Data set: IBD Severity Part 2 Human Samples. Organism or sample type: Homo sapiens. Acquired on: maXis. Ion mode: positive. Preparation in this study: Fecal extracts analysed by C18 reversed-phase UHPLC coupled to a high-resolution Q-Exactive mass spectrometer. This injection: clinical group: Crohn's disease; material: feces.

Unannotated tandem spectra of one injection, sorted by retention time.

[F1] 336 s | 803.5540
355.262	7
373.274	10
374.276	5
391.285	4
413.266	100
414.270	28
415.275	5

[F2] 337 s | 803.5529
355.262	7
357.279	9
373.272	11
391.283	6
413.267	100
414.270	25
415.278	9

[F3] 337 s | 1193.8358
413.266	100
414.269	25
415.275	4
614.402	5
800.532	8
801.034	9
801.541	4
803.543	38
804.545	20
805.551	7

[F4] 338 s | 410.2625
95.086	5
213.164	8
247.168	8
319.242	8
337.252	41
338.252	10
355.263	100
356.267	29
357.276	14
373.273	42

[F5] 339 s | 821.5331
429.231	28
430.240	8
431.278	15
447.243	100
448.246	26
449.250	11
465.253	44
466.251	11
467.265	12
821.524	41

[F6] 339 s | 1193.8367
413.267	100
414.271	25
415.274	4
431.278	6
803.444	4
803.543	34
804.545	15
805.546	7

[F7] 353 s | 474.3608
395.225	14
413.239	16
431.247	75
432.251	16
449.258	100
450.260	18
467.268	17
468.277	4
471.310	6

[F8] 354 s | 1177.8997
357.279	100
358.283	27
375.290	38
376.293	10
393.301	9
749.572	5
785.593	26
786.597	14
787.600	4

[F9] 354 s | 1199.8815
357.280	9
415.283	100
416.286	25
433.293	21
434.297	5
611.428	9
611.930	7
807.575	32
808.579	18
809.581	5

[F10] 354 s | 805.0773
357.279	65
358.282	19
375.289	4
415.282	100
416.285	19
433.292	22
434.296	4
787.521	6

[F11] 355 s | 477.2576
395.225	18
413.237	24
414.239	6
431.247	70
432.250	22
433.248	5
449.257	100
450.262	34
451.262	6
467.269	19

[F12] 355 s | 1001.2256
357.279	100
358.283	26
415.282	34
611.428	84
611.930	63
795.560	32
796.063	31
804.566	40
805.068	47
805.558	31

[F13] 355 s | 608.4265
357.279	100
358.282	25
431.248	13
432.248	4
449.258	37
450.262	10
467.268	7

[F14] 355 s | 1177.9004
357.279	100
358.282	39
359.285	5
375.289	54
376.293	15
393.300	13
749.572	8
785.593	39
786.596	22
787.600	6

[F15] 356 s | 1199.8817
357.279	9
415.282	100
416.286	27
433.293	20
434.296	6
611.428	9
611.929	8
807.575	46
808.578	24
809.582	7

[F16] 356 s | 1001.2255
357.279	100
358.283	25
415.284	23
611.428	70
611.930	52
795.561	33
796.063	31
804.567	41
805.069	46
805.564	31

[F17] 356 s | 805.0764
357.279	69
358.283	18
375.290	4
415.282	100
416.285	19
433.293	22
434.297	5
787.521	6

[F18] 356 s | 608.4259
357.279	100
358.283	28
415.283	5
431.246	10
449.258	37
450.261	9
467.268	8

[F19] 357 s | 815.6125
337.253	9
357.279	13
369.279	100
370.282	28
371.286	5
387.290	73
388.293	21
405.299	6

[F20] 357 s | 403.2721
133.104	9
159.116	9
213.165	13
227.144	15
227.179	10
259.168	13
337.251	24
357.278	21
369.280	100
370.283	26

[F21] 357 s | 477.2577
395.227	12
413.237	26
414.241	8
431.247	69
432.248	21
449.257	100
450.261	27
451.263	5
467.267	12

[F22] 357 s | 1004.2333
357.279	100
358.283	26
415.281	33
611.427	68
611.930	48
612.431	22
796.062	27
804.566	26
805.068	42
805.553	27

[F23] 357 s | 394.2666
135.116	14
147.116	13
149.132	11
161.131	13
175.147	11
195.142	13
247.169	11
275.201	18
357.278	100
358.282	27

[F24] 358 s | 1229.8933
445.293	100
446.297	28
447.301	4
463.303	5
837.584	15
838.591	8

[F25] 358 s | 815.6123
337.253	9
357.279	17
358.281	5
369.279	100
370.282	25
387.290	62
388.294	20
405.301	5

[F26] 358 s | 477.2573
395.225	14
413.236	31
414.240	10
431.247	82
432.252	22
433.252	5
449.258	100
450.261	35
467.269	19
468.269	5

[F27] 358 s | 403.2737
145.060	15
159.118	16
199.149	16
213.166	22
227.143	19
259.168	17
337.250	23
357.281	29
369.277	100
370.281	30

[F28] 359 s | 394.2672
95.086	27
121.102	23
135.116	21
161.132	25
175.148	21
201.161	14
215.177	24
275.200	16
357.278	100
358.279	58

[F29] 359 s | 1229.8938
357.275	9
445.292	100
446.294	31
447.307	7
463.303	5
824.046	6
837.586	17
838.587	10
841.542	9
843.022	5

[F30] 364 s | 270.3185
84.960	6
85.100	3
102.126	3
114.917	3
130.066	4
186.221	41
187.223	3
270.315	100

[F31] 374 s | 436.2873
95.085	17
135.118	12
143.084	12
199.148	13
227.181	16
241.199	17
254.202	20
264.267	38
383.331	100
384.333	35

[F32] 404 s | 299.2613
69.070	54
79.054	38
81.069	54
83.085	49
91.055	52
93.070	40
95.086	100
105.070	62
107.085	48
109.101	58

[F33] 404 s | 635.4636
337.206	40
338.208	8
355.216	100
356.219	19
373.229	5
635.457	5

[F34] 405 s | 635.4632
337.205	38
338.211	7
355.215	100
356.218	19
357.217	4
373.228	8

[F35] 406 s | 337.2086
71.953	4
97.972	6
110.975	7
128.984	5
153.025	6
243.089	15
257.109	5
319.195	46
320.196	4
337.206	100

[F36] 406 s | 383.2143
110.976	6
243.090	15
261.101	11
319.196	47
320.204	13
337.205	100
338.208	27
339.210	5
353.207	6
355.212	30

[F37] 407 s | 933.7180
337.208	8
343.220	9
355.216	27
356.217	8
635.456	100
636.461	47
637.461	7

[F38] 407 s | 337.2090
98.976	6
110.975	10
190.054	5
225.085	12
231.090	5
243.093	8
261.101	7
319.194	61
320.194	12
337.205	100

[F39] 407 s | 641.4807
133.086	6
319.223	6
321.228	5
341.194	5
343.221	100
344.254	71
345.263	13
351.244	6
359.206	6
360.208	9

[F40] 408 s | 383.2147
135.084	5
261.100	24
319.195	27
320.204	6
337.204	100
338.210	11
343.222	5
355.215	28
356.222	8
367.338	5

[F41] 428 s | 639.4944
321.210	12
339.220	62
340.224	15
357.231	100
358.235	20
375.242	39
376.245	9
639.487	29

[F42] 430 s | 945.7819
345.238	100
346.241	20
639.488	5
640.491	17
641.493	22
642.496	6
643.482	7

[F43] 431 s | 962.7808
345.236	6
639.487	24
640.491	8
661.468	6
662.503	100
663.506	40
664.509	10

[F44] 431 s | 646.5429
324.290	15
345.238	12
346.272	100
347.275	23

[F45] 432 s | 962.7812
345.239	5
639.486	24
640.494	10
661.468	9
662.503	100
663.506	45
664.508	10

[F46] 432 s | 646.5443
324.289	12
345.239	14
346.271	100
347.275	23

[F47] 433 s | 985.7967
345.242	8
661.470	39
662.501	100
663.504	33
664.506	10
683.464	7

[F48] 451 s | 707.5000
583.156	5
707.493	100

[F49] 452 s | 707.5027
355.257	100

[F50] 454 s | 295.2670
81.069	7
93.070	6
97.029	9
105.070	7
111.043	10
113.059	11
119.087	7
121.101	7
293.249	6
295.264	100

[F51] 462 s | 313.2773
79.054	47
81.069	89
83.086	36
91.054	49
93.070	52
95.085	100
105.069	43
109.100	59
119.086	61
133.101	53

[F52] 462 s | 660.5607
335.256	100
336.258	19
348.288	73
349.288	17

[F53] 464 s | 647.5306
335.255	100
336.258	23
471.377	10

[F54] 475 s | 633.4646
455.360	9
631.385	13
633.455	100

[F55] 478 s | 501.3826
174.055	3
501.376	100

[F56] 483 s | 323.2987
79.053	6
95.085	9
97.028	6
109.067	4
125.058	6
265.216	4
267.233	29
268.233	7
293.247	14
323.295	100

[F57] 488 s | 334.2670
70.979	17
135.116	27
153.127	16
186.126	21
195.132	28
247.243	16
265.253	17
316.253	25
321.210	100
323.226	17

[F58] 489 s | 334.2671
83.086	30
95.085	52
107.085	31
121.101	46
149.131	61
191.179	33
195.132	78
303.202	36
321.211	100
323.228	41

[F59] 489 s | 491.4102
316.253	89
316.754	55
325.257	59
325.759	34
334.262	100
334.763	58
339.220	21
353.237	30
371.248	29
389.257	20

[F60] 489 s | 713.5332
80.947	8
82.945	10
337.271	13
338.274	6
381.230	10
397.230	7
399.241	100
400.247	24
417.253	70
418.255	21

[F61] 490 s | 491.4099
316.252	100
316.754	53
325.257	55
325.761	25
334.264	99
334.765	35
339.219	24
353.235	39
371.247	35
389.255	20

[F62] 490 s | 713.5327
80.948	11
82.944	11
337.273	9
381.237	9
396.232	5
397.224	6
399.241	100
400.243	26
417.252	52
418.253	10

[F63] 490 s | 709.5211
80.947	71
82.945	16
337.272	53
338.276	11
395.230	22
397.226	18
399.242	100
400.242	17
409.221	15
417.252	64

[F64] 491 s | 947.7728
325.218	6
337.207	8
337.267	11
633.378	4
633.477	100
634.479	34
635.493	10

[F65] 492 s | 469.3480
118.064	6
132.080	11
144.079	7
146.059	18
159.092	37
188.070	100
189.074	20
205.098	7
280.259	8
451.294	5

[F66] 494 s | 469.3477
146.060	24
159.091	22
187.092	6
188.070	100
189.072	16
280.263	8
315.166	5

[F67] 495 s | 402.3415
80.947	7
91.054	5
93.072	8
115.962	8
117.960	11
121.065	100
122.067	14
149.985	6
232.923	7

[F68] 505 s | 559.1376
90.976	6
188.028	4
225.060	7
282.042	4
300.066	7
301.210	10
302.211	4
356.071	5
559.130	100

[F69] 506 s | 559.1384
90.976	2
208.034	1
224.077	2
225.065	3
283.047	2
285.010	2
299.064	2
357.071	4
373.103	2
559.132	100

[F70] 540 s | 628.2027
73.045	25
223.064	31
281.052	15
285.012	40
299.063	33
355.070	100
356.072	26
357.071	24
359.028	20
371.102	23

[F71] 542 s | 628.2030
223.063	45
225.040	16
285.010	32
299.061	29
341.015	15
355.069	100
356.068	23
357.065	17
359.031	26
371.098	18

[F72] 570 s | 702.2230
223.064	33
299.064	50
341.020	21
355.072	100
356.070	59
357.067	20
359.030	40
360.033	22
371.100	37
429.089	32

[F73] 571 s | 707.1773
286.009	2
355.073	4
356.072	3
357.068	4
359.030	2
360.028	2
361.031	2
372.102	2
431.083	2
707.170	100

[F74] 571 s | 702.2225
223.063	47
285.008	14
299.061	36
355.069	100
356.073	25
357.068	37
359.030	49
371.101	33
429.093	30
431.089	14

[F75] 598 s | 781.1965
223.062	4
299.063	6
300.060	4
355.073	7
356.071	9
357.067	8
359.028	4
371.096	7
372.105	6
781.188	100

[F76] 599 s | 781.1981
299.066	6
300.061	5
355.070	12
356.072	7
357.068	10
359.034	4
371.097	6
373.099	6
430.093	6
781.187	100

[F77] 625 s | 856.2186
223.064	20
355.070	60
356.071	34
357.068	53
361.027	19
371.105	34
372.103	26
373.099	29
430.088	20
856.208	100

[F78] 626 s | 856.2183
299.062	30
301.058	26
355.072	100
356.069	63
357.067	90
358.066	32
371.099	52
372.103	27
373.101	59
430.092	27

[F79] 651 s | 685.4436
117.958	5
250.122	7
253.103	5
315.192	5
351.175	5
461.253	5
626.550	5
685.436	100

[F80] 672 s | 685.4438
685.437	100

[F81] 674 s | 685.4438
685.436	100

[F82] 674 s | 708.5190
495.268	88
496.271	23
551.330	98
552.336	43
607.391	100
608.391	56
609.403	9
663.455	92
664.456	43
665.466	16

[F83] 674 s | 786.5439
122.097	47
124.087	100
226.947	10
495.269	9
551.330	24
552.336	15
607.391	47
608.394	16
663.456	46
664.457	12

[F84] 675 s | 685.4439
685.435	100

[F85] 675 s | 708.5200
495.267	61
496.269	23
551.329	82
552.331	29
607.390	100
608.395	38
609.401	13
663.454	82
664.456	43
665.458	14

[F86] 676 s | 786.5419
122.096	82
124.087	100
226.951	10
495.265	22
551.324	32
552.330	15
607.391	58
608.396	16
663.455	50
664.466	18

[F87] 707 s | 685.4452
80.949	4
226.951	4
243.942	6
253.108	3
261.144	3
296.157	2
367.210	2
683.387	4
685.438	100

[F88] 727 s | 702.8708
90.975	5
158.963	13
200.953	5
226.951	100
227.956	10
294.938	6
362.925	13
430.915	6

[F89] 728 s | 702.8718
90.976	5
158.964	13
226.952	100
227.955	5
294.939	6
362.926	24
430.914	13

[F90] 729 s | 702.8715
158.963	17
226.951	100
362.927	20
430.913	8
